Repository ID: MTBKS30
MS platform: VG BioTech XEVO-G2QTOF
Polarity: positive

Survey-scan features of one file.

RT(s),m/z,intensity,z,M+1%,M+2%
689,141.950,1.5e2,-,-,-
690,942.615,4.4e2,-,-,-
690,534.320,3.9e2,2,49,-
690,479.826,3.3e2,2,55,-
690,235.179,2.9e2,-,-,-
690,986.620,1.7e2,-,-,-
690,534.304,1.7e2,-,-,-
690,524.351,1.6e2,-,-,-
690,876.648,1.4e2,-,-,-
690,526.301,1.2e2,-,-,-
691,167.034,3.0e2,-,-,-
691,941.591,2.2e2,-,-,-
691,855.561,1.4e2,-,-,-
692,171.151,3.8e2,-,-,-
692,700.560,3.0e2,-,-,-
692,656.531,2.9e2,-,-,-
692,282.300,2.7e2,-,-,-
692,236.147,2.2e2,-,-,-
692,100.073,2.0e2,-,-,-
692,142.096,1.8e2,-,-,-
692,189.960,1.4e2,-,-,-
692,565.147,1.3e2,-,-,-
692,1030.676,1.3e2,-,-,-
692,431.254,1.1e2,-,-,-
693,678.459,3.5e2,1,39,-
693,810.535,3.4e2,1,45,-
693,744.586,3.0e2,-,-,-
693,198.149,2.2e2,-,-,-
693,657.543,1.6e2,-,-,-
693,701.553,1.2e2,-,-,-
693,635.436,2.4e2,-,-,-
693,788.618,2.4e2,-,-,-
693,365.177,2.3e2,-,-,-
693,234.963,2.2e2,-,-,-
693,354.411,1.8e2,-,-,-
693,425.153,1.7e2,-,-,-
694,568.473,2.6e2,-,-,-
694,112.088,2.5e2,-,-,-
694,678.469,2.1e2,1,64,-
694,899.604,1.7e2,-,-,-
694,502.345,1.4e2,-,-,-
695,612.515,2.9e2,-,-,-
695,524.454,2.6e2,-,-,-
695,678.484,2.1e2,1,43,-
695,547.365,1.6e2,-,-,-
695,191.959,1.2e2,-,-,-
695,413.312,3.9e2,-,-,-
695,942.628,2.4e2,-,-,-
697,110.521,3.4e2,-,-,-
697,490.297,2.5e2,2,59,-
697,383.185,2.1e2,-,-,-
697,379.148,1.6e2,-,-,-
697,251.187,1.2e2,-,-,-
697,375.342,1.2e2,-,-,-
698,898.582,1.9e2,-,-,-
698,381.172,1.4e2,-,-,-
698,723.474,1.3e2,-,-,-
698,613.509,1.2e2,-,-,-
698,89.507,4.4e2,-,-,-
698,501.361,4.2e2,-,-,-
698,235.185,3.7e2,-,-,-
698,766.532,1.7e2,-,-,-
698,279.102,1.7e2,-,-,-
698,200.162,1.2e2,-,-,-
699,512.298,2.4e2,2,66,-
699,565.141,1.7e2,-,-,-
699,337.209,1.3e2,-,-,-
699,811.559,1.1e2,-,-,-
699,109.021,1.1e2,-,-,-
700,236.961,2.7e2,-,-,-
700,363.159,2.3e2,-,-,-
700,365.177,2.1e2,-,-,-
700,335.203,4.0e2,-,-,-
700,111.018,3.1e2,-,-,-
700,207.161,1.6e2,-,-,-
701,458.270,1.7e2,-,-,-
701,365.158,1.6e2,-,-,-
701,129.066,1.5e2,-,-,-
701,351.189,3.8e2,-,-,-
701,254.151,3.3e2,-,-,-
701,363.150,2.0e2,-,-,-
701,425.160,1.8e2,-,-,-
701,383.180,1.5e2,-,-,-
701,181.992,1.5e2,-,-,-
701,809.511,1.5e2,-,-,-
701,321.130,1.3e2,-,-,-
702,765.506,3.4e2,-,-,-
702,353.211,2.5e2,-,-,-
702,381.162,2.2e2,-,-,-
702,180.988,2.1e2,-,-,-
702,429.233,1.5e2,-,-,-
702,347.182,1.3e2,-,-,-
702,225.165,4.2e2,-,-,-
702,367.188,4.0e2,-,-,-
702,365.168,3.7e2,-,-,-
702,353.204,2.7e2,-,-,-
702,236.142,2.1e2,-,-,-
702,170.095,2.0e2,-,-,-
702,429.241,1.8e2,-,-,-
702,112.083,1.5e2,-,-,-
